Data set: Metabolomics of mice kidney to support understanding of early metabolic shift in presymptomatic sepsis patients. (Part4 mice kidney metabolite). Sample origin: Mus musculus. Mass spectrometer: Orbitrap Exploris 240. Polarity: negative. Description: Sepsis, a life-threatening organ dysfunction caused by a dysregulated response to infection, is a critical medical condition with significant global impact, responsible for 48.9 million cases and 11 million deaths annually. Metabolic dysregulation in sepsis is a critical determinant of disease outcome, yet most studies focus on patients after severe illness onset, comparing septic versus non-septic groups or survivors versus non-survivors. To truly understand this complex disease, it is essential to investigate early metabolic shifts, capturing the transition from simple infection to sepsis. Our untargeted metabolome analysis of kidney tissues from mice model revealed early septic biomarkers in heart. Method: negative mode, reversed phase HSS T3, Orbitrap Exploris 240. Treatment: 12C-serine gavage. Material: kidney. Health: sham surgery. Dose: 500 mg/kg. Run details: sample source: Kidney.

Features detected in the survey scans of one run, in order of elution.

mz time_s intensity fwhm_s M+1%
524.775 772 5.3e4 13 -
223.901 772 1.0e5 7 -
175.962 773 5.4e4 12 -
223.902 774 1.0e5 16 -
180.879 778 7.6e4 89 -
503.155 779 5.2e4 5 -
526.137 780 9.5e4 7 33
452.140 780 5.6e4 5 -
474.192 781 2.8e5 6 26
490.112 781 1.3e5 5 -
492.109 781 1.0e5 6 -
429.267 781 9.6e4 7 -
458.129 781 7.7e4 6 -
477.141 781 2.6e5 7 23
487.170 781 1.4e5 6 -
542.180 781 8.5e4 7 -
620.123 781 6.0e4 6 -
766.053 782 1.5e5 7 40
536.165 782 1.1e5 7 42
756.024 782 7.9e4 6 -
532.151 782 6.8e4 7 -
517.241 782 6.4e4 7 -
212.921 789 6.0e4 16 -
582.881 793 5.5e4 20 -
223.901 797 1.2e5 16 -
175.961 797 6.1e4 10 -
201.859 802 2.1e5 5 -
218.952 802 5.3e4 49 -
259.872 806 7.9e4 3 -
176.875 806 6.4e4 6 -
86.947 806 5.7e4 4 -
98.939 806 2.4e5 3 -
312.836 806 1.1e5 3 -
83.931 806 1.0e5 4 -
102.932 806 9.9e4 3 -
201.867 806 9.5e4 3 -
199.851 806 9.2e4 2 -
132.923 806 6.4e4 5 -
222.841 806 5.3e4 38 -
223.901 807 1.2e5 10 -
175.961 809 5.9e4 9 -
219.951 818 1.4e5 20 -
223.901 818 1.3e5 19 -
304.915 818 5.4e4 13 -
219.951 823 1.1e5 15 -
210.867 826 5.4e4 28 -
219.951 835 1.2e5 4 -
175.962 837 6.4e4 11 -
309.857 837 5.4e4 15 -
212.921 837 5.2e4 38 -
223.901 838 1.1e5 7 -
219.951 838 1.0e5 5 -
462.878 839 9.7e4 22 -
292.869 841 5.5e4 42 -
353.849 841 5.3e4 15 -
223.901 841 9.4e4 9 -
219.951 844 1.0e5 5 -
304.915 846 6.2e4 9 -
120.908 847 5.7e4 7 -
550.799 849 5.4e4 33 -
223.902 849 1.3e5 14 -
134.895 851 4.2e5 3 15
235.827 851 3.5e5 2 -
307.893 851 2.7e5 3 -
131.952 851 2.4e5 5 -
312.836 851 2.2e5 3 -
222.950 851 2.1e5 3 -
561.865 851 2.1e5 3 -
146.931 851 1.5e5 4 -
656.715 851 1.5e5 8 63
406.862 851 1.2e5 3 -
147.947 851 1.2e5 5 -
106.944 851 1.2e5 5 -
227.796 851 1.0e5 5 -
163.978 851 9.5e4 3 -
86.947 851 9.0e4 5 -
231.871 851 8.2e4 10 -
162.934 851 7.3e4 9 -
215.934 851 6.9e4 11 -
87.925 851 6.5e4 7 -
89.941 851 6.3e4 8 -
223.951 851 5.8e4 10 -
365.884 851 5.6e4 24 -
201.867 851 4.2e5 2 -
130.937 851 4.0e5 4 -
498.786 851 3.9e5 3 -
525.809 851 3.5e5 3 28
259.872 851 3.4e5 2 -
241.914 851 3.4e5 3 -
236.929 851 3.3e5 5 -
114.949 851 3.2e5 3 -
219.952 851 3.2e5 3 -
184.856 851 3.0e5 3 -
229.861 851 2.8e5 2 -
262.858 851 2.6e5 2 -
83.931 851 2.5e5 3 -
142.929 851 2.4e5 2 -
297.864 851 2.4e5 2 -
203.087 851 2.1e5 3 -
280.869 851 2.0e5 4 -
225.799 851 2.0e5 2 -
511.828 851 1.7e5 5 -
597.790 851 1.7e5 3 -
127.942 851 1.6e5 3 -
174.926 851 1.5e5 4 -
136.902 851 1.4e5 7 -
88.933 851 1.4e5 4 -
175.962 851 1.3e5 4 -
336.879 851 1.2e5 5 -
496.790 851 1.2e5 3 -
197.924 851 1.1e5 3 -
321.872 851 1.1e5 6 -
191.936 851 1.1e5 5 -
207.968 851 1.0e5 7 -
583.811 851 9.9e4 3 -
390.872 851 8.8e4 4 -
342.824 851 7.6e4 3 -
654.719 851 7.2e4 7 -
665.777 851 5.8e4 9 -
482.811 851 5.7e4 4 -
178.961 851 5.2e4 7 -
462.878 856 7.0e4 11 -
223.901 858 9.8e4 5 -
102.932 864 2.5e5 4 -
132.923 864 1.9e5 3 -
201.859 864 1.4e5 3 -
223.901 864 1.2e5 9 -
142.929 864 1.2e5 5 -
235.827 864 1.0e5 5 -
116.921 864 6.7e4 7 -
350.858 864 5.5e4 5 -
230.869 864 5.4e4 9 -
446.103 865 7.4e4 18 -
633.166 865 6.4e4 13 -
445.239 865 5.5e4 13 -
425.170 866 3.5e5 11 31
383.189 866 2.4e5 9 34
402.163 866 1.9e5 11 36
410.198 866 6.5e4 13 -
474.192 866 2.8e5 14 -
464.164 866 1.9e5 15 27
444.106 866 8.9e4 11 -
456.132 866 8.7e4 15 -
450.184 867 1.3e5 13 -
487.170 867 8.1e4 13 -
263.866 867 5.1e4 66 -
460.213 868 1.7e5 13 -
470.198 868 8.4e4 10 -
473.190 868 7.4e4 9 -
712.458 868 5.4e4 7 -
454.135 869 1.4e5 15 24
466.161 869 7.2e4 13 -
475.195 870 7.8e4 12 -
440.155 870 5.9e4 16 -
404.161 870 6.3e4 12 -
223.902 872 1.0e5 7 -
132.923 885 1.7e5 5 -
561.865 885 1.2e5 12 -
175.962 885 8.6e4 12 -
657.717 885 5.7e4 11 -
147.935 885 5.3e4 23 -
119.908 887 3.7e5 26 -
312.836 887 1.3e5 4 -
212.911 887 3.7e5 8 -
183.856 887 3.3e5 4 -
201.859 887 3.1e5 4 -
338.874 887 2.8e5 5 -
515.823 887 2.4e5 4 -
201.867 887 2.2e5 4 -
235.827 887 1.9e5 8 -
199.851 887 1.7e5 4 -
527.807 887 1.3e5 6 -
198.864 887 1.3e5 5 -
223.902 887 1.3e5 20 -
259.872 887 1.2e5 7 -
230.869 887 1.2e5 4 -
350.858 887 1.2e5 9 -
500.785 887 1.2e5 8 -
660.710 887 1.1e5 8 -
262.859 887 1.1e5 10 -
229.862 887 1.1e5 7 -
307.893 887 1.0e5 6 -
297.864 887 9.7e4 9 -
245.856 887 7.5e4 7 -
469.781 887 7.2e4 7 -
311.843 887 6.7e4 5 -
215.934 887 6.3e4 15 -
117.929 887 5.2e4 11 -
178.961 887 5.2e4 9 -
202.857 889 6.4e4 6 -
102.932 891 1.6e5 3 -
132.923 891 1.5e5 3 -
223.901 897 1.1e5 6 -
